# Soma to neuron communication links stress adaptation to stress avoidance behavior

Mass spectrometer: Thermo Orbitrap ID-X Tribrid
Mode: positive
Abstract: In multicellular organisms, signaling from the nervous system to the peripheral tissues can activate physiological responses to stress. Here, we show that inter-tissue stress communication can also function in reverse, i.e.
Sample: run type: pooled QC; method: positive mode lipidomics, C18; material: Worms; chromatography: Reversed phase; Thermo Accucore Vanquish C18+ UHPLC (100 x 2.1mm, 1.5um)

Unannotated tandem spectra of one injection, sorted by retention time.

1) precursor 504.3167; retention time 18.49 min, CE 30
# Mass	int
59.0603	31.2
59.2850	15.5
70.6320	16.1
77.2915	14.6
88.1118	100.0
102.1278	33.4

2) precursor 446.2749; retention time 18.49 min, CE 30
# Mass	int
88.1061	15.9
88.1119	100.0
102.1273	26.6
334.6941	16.9

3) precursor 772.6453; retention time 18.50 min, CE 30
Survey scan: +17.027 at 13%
# Mass	int
88.1120	100.0
170.2197	16.0
184.0740	62.4
218.9422	16.3
390.4615	16.4
650.9106	16.7
725.7276	15.4
729.0522	15.0

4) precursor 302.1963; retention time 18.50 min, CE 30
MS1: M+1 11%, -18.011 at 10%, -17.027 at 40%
# Mass	int
132.8522	92.7
134.1800	100.0
195.7660	97.4

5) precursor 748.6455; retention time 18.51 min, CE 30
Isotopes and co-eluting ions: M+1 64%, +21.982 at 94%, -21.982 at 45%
# Mass	int
88.1130	100.0
173.3358	86.6
184.0740	96.0
270.9887	91.5

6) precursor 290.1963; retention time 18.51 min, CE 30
# Mass	int
104.9513	44.6
169.0855	100.0
187.9773	44.8
205.9885	45.8
227.1275	62.9
269.8170	44.7

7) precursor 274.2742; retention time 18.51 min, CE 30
# Mass	int
114.8925	11.3
138.5033	11.3
193.1226	14.7
274.2739	100.0

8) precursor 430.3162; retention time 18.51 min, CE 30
# Mass	int
88.1119	100.0
102.1279	25.6
323.6769	14.9
363.2863	16.0

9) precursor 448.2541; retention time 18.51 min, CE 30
# Mass	int
70.6327	9.6
71.5266	12.7
80.1274	9.9
88.1119	100.0
217.0262	9.6
303.7212	9.7
379.5826	9.1

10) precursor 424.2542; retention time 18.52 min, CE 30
# Mass	int
88.1124	89.5
89.0598	100.0
133.0856	77.6
140.0594	48.0
307.9781	49.5

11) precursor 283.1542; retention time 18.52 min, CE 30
# Mass	int
59.0856	79.4
60.0105	78.5
63.9495	89.2
84.9910	78.9
85.8678	80.4
86.0060	91.2
113.0607	78.0
118.1332	76.5
189.1045	81.4
209.9478	77.3
226.0683	81.3
230.1295	100.0
260.7298	76.1
270.9487	81.6

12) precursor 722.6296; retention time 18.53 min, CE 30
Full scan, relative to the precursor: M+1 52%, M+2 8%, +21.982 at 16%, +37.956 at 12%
# Mass	int
107.0858	81.0
164.0482	95.1
546.2553	100.0

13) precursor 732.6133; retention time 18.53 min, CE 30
# Mass	int
89.0600	96.1
133.0858	100.0
184.0743	53.5
243.9277	42.2
591.5715	39.2
708.7156	43.6
723.8520	44.4

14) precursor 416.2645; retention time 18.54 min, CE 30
# Mass	int
67.2263	19.3
88.1118	100.0
100.5513	19.2
182.0738	17.7

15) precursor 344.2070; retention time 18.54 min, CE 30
# Mass	int
61.0010	16.9
76.5539	20.7
77.1528	19.8
88.1122	100.0
88.7298	19.1
130.3612	20.4
202.4007	19.2

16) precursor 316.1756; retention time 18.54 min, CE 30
# Mass	int
66.0132	45.3
66.0610	52.3
88.1120	100.0
97.0880	45.3
186.9529	53.2

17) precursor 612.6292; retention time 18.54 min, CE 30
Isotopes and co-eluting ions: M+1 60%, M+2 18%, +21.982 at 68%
# Mass	int
88.1129	100.0
94.1179	68.2
95.7715	72.8
120.4907	76.5
231.5414	86.3

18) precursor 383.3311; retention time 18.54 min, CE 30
# Mass	int
61.0136	15.7
88.1121	27.8
129.1143	17.0
209.1900	14.8
370.1667	18.9
383.3301	100.0

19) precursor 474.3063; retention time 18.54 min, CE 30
# Mass	int
52.0325	15.8
56.3073	16.4
58.1201	14.9
59.0603	19.7
68.2343	17.2
82.6873	18.8
88.1122	100.0

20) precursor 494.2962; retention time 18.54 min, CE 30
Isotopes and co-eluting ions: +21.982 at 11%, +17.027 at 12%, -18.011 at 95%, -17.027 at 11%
# Mass	int
70.4881	42.3
88.1122	69.2
102.1277	100.0
127.8397	42.5
231.5324	47.7

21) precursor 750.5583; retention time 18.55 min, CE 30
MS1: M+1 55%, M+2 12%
# Mass	int
88.1120	100.0
139.6341	2.1
195.7424	2.1
234.3962	2.3
496.6254	2.1

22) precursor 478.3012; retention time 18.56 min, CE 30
# Mass	int
88.1119	100.0

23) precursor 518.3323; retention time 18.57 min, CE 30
# Mass	int
59.0606	41.5
74.0965	39.3
88.1120	100.0
91.1118	32.0
102.1278	39.5
116.1535	32.1
377.6758	36.0

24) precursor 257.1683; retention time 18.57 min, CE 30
# Mass	int
74.9387	13.8
230.0847	13.6
257.1671	100.0

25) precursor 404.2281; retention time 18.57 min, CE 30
# Mass	int
88.1121	100.0
115.0759	16.7
267.2034	16.8
272.9739	18.6

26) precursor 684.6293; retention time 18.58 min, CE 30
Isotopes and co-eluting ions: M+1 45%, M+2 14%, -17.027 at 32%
# Mass	int
88.1116	32.0
107.0859	25.9
113.9726	20.4
258.1184	21.7
267.2112	39.6
285.2229	37.4
310.3112	62.7
648.6342	32.2
666.6379	100.0

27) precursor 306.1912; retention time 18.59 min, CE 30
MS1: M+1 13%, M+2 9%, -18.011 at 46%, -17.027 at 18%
# Mass	int
54.2333	91.5
61.6571	92.4
123.9570	90.3
165.9571	100.0
187.0977	94.7

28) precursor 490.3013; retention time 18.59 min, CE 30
# Mass	int
59.0604	24.0
74.0967	17.1
88.1119	100.0
119.0873	14.1

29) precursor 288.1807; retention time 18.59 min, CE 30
# Mass	int
88.0754	45.6
106.0862	100.0
227.2004	24.8

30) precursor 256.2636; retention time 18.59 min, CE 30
# Mass	int
54.0498	11.7
84.1872	9.5
139.2220	8.6
142.7375	10.7
256.2636	100.0
